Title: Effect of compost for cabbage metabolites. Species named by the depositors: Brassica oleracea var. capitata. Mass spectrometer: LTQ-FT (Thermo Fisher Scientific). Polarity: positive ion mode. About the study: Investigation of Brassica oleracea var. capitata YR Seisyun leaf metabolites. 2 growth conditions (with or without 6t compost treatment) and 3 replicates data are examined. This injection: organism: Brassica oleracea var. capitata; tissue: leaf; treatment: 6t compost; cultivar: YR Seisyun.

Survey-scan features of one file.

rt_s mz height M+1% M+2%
1686 540.593 1.2e4 - -
1686 377.046 7.8e3 - -
1686 1118.794 7.0e3 - -
1688 1124.600 1.2e4 - -
1688 810.453 1.0e4 - -
1688 811.439 7.2e3 - -
1690 378.039 4.6e4 - -
1690 381.035 2.7e4 - -
1690 382.029 2.4e4 - -
1690 308.000 1.4e4 - -
1690 142.097 1.1e4 - -
1690 117.591 9.3e3 - -
1693 198.185 1.0e4 - -
1695 495.113 1.7e4 - -
1695 304.646 8.3e3 - -
1697 304.636 1.7e4 - -
1697 117.590 9.6e3 - -
1700 249.206 1.7e4 - -
1700 810.954 9.3e3 - -
1702 381.035 2.7e4 - -
1702 304.634 1.8e4 - -
1704 382.029 2.0e4 - -
1704 469.339 1.2e4 - -
1707 189.018 1.2e4 - -
1707 1104.703 9.8e3 - -
1709 308.000 1.4e4 - -
1713 381.035 3.4e4 - -
1713 188.019 1.7e4 - -
1715 188.016 2.0e4 - -
1715 189.016 1.2e4 - -
1715 117.590 1.1e4 - -
1715 142.097 1.1e4 - -
1715 1119.767 8.7e3 - -
1717 308.000 1.5e4 - -
1717 811.875 1.0e4 - -
1717 223.526 1.0e4 - -
1717 579.270 8.7e3 - -
1717 324.207 7.5e3 - -
1720 235.173 7.5e3 - -
1722 142.097 1.2e4 - -
1724 224.185 1.9e4 - -
1728 266.232 4.5e4 - -
1728 380.022 2.5e4 - -
1728 309.997 1.3e4 - -
1728 612.289 1.2e4 - -
1730 377.037 2.1e4 - -
1730 249.206 1.6e4 - -
1730 405.201 9.8e3 - -
1733 834.407 1.1e4 - -
1733 223.529 8.0e3 - -
1733 1124.601 7.9e3 - -
1735 381.035 3.2e4 - -
1735 640.285 7.3e3 - -
1737 470.356 3.6e4 - -
1737 1101.618 1.4e4 - -
1737 1141.657 1.1e4 - -
1739 117.590 9.0e3 - -
1741 308.000 1.8e4 - -
1741 1495.785 1.6e4 - -
1741 810.955 7.9e3 - -
1741 726.345 7.2e3 - -
1743 540.604 1.5e4 - -
1743 812.418 1.1e4 - -
1743 304.645 9.5e3 - -
1746 811.901 1.0e4 - -
1746 189.019 9.9e3 - -
1746 142.097 9.5e3 - -
1748 551.331 7.3e3 - -
1751 189.017 1.5e4 - -
1757 541.281 2.5e4 - -
1757 249.206 1.8e4 - -
1757 117.590 1.1e4 - -
1757 540.927 9.1e3 - -
1760 611.264 7.4e3 - -
1762 381.035 3.2e4 - -
1762 382.029 2.3e4 - -
1762 810.452 1.0e4 - -
1762 198.185 9.7e3 - -
1762 1133.741 9.5e3 - -
1762 267.236 7.3e3 - -
1764 224.185 1.5e4 - -
1764 657.265 7.9e3 - -
1764 579.269 7.8e3 - -
1766 811.877 7.2e3 - -
1768 495.114 1.5e4 - -
1768 1119.767 7.4e3 - -
1770 117.591 7.0e3 - -
1773 188.019 2.1e4 - -
1773 405.447 1.3e4 - -
1775 224.185 1.6e4 - -
1777 382.029 2.2e4 - -
1777 308.000 1.5e4 - -
1777 241.074 1.4e4 - -
1777 811.901 1.2e4 - -
1777 391.284 8.0e3 - -
1777 207.159 7.0e3 - -
1779 541.280 2.0e4 - -
1779 304.646 9.1e3 - -
1779 843.452 8.9e3 - -
1781 223.527 1.1e4 - -
1783 1133.740 9.8e3 - -
1783 812.419 9.2e3 - -
1783 726.345 8.1e3 - -
1783 235.185 7.3e3 - -
1786 224.185 1.7e4 - -
1786 609.234 1.1e4 - -
1788 315.093 8.9e3 - -
1790 810.874 4.2e4 - -
1792 304.633 1.9e4 - -
1792 811.440 9.1e3 - -
1792 640.285 8.8e3 - -
1794 382.029 2.3e4 - -
1794 189.015 1.9e4 - -
1794 657.265 9.3e3 - -
1796 309.997 1.7e4 - -
1796 195.087 7.8e3 - -
1800 541.281 2.7e4 - -
1800 249.206 1.7e4 - -
1800 236.185 1.1e4 - -
1800 239.212 8.6e3 - -
1800 843.453 7.4e3 - -
1801 469.347 8.9e3 - -
1801 405.460 7.3e3 - -
1803 199.029 1.5e4 - -
1803 391.284 8.3e3 - -
1806 381.035 3.1e4 - -
1806 382.029 2.1e4 - -
1806 189.015 1.6e4 - -
1806 1133.741 1.2e4 - -
1806 377.046 1.1e4 - -
1806 142.097 8.9e3 - -
1806 819.416 8.9e3 - -
1808 241.074 1.1e4 - -
1808 378.017 7.8e3 - -
1810 629.260 2.4e4 - -
1810 249.206 1.9e4 - -
1810 1126.686 9.4e3 - -
1810 405.208 9.2e3 - -
1813 188.016 2.2e4 - -
1813 198.185 9.8e3 - -
1813 304.646 8.5e3 - -
1815 1123.719 8.5e3 - -
1817 382.029 2.0e4 - -
1817 223.525 1.1e4 - -
1817 833.518 8.8e3 - -
1819 380.036 1.7e4 - -
1821 470.356 2.7e4 - -
1821 308.000 1.8e4 - -
1821 1118.764 1.2e4 51 -
1823 309.997 1.6e4 - -
1823 1141.658 1.1e4 - -
1823 1118.797 7.4e3 - -
1826 381.035 2.7e4 - -
1828 1104.705 1.0e4 - -
1828 545.943 1.0e4 - -
1830 188.016 2.2e4 - -
1830 117.590 1.1e4 - -
1830 198.185 1.0e4 - -
1830 811.440 7.7e3 - -
1837 249.206 1.8e4 - -
1840 308.000 1.6e4 - -
1842 610.273 2.6e4 - -
1842 541.280 2.4e4 - -
1848 235.173 7.5e3 - -
1850 266.232 4.8e4 14 -
1850 405.196 1.4e4 - -
1850 198.185 1.2e4 - -
1853 381.035 3.2e4 - -
1853 811.902 1.3e4 - -
1853 188.021 1.2e4 - -
1853 189.019 1.2e4 - -
1853 377.046 1.0e4 - -
1853 223.526 8.7e3 - -
1853 818.370 7.7e3 - -
1856 142.097 1.1e4 - -
1856 810.452 9.9e3 - -
1860 1118.763 1.0e4 - -
1860 223.529 1.0e4 - -
1862 189.017 1.2e4 - -
1862 811.876 8.6e3 - -
1866 308.000 1.4e4 - -
1869 382.029 2.4e4 - -
1869 249.206 1.8e4 - -
1869 224.185 1.7e4 - -
1869 612.289 1.1e4 - -
1869 843.453 9.1e3 - -
1871 304.634 2.1e4 - -
1873 380.038 1.8e4 - -
1873 241.074 1.4e4 - -
1875 1102.621 1.1e4 - -
1875 304.646 7.7e3 - -
1877 379.043 1.0e4 - -
1877 657.266 8.3e3 - -
1880 198.185 1.1e4 - -
1880 117.590 9.7e3 - -
1880 1146.753 8.8e3 - -
1880 811.440 7.0e3 - -
1884 470.356 2.7e4 - -
1884 224.185 1.3e4 - -
1886 382.029 2.6e4 - -
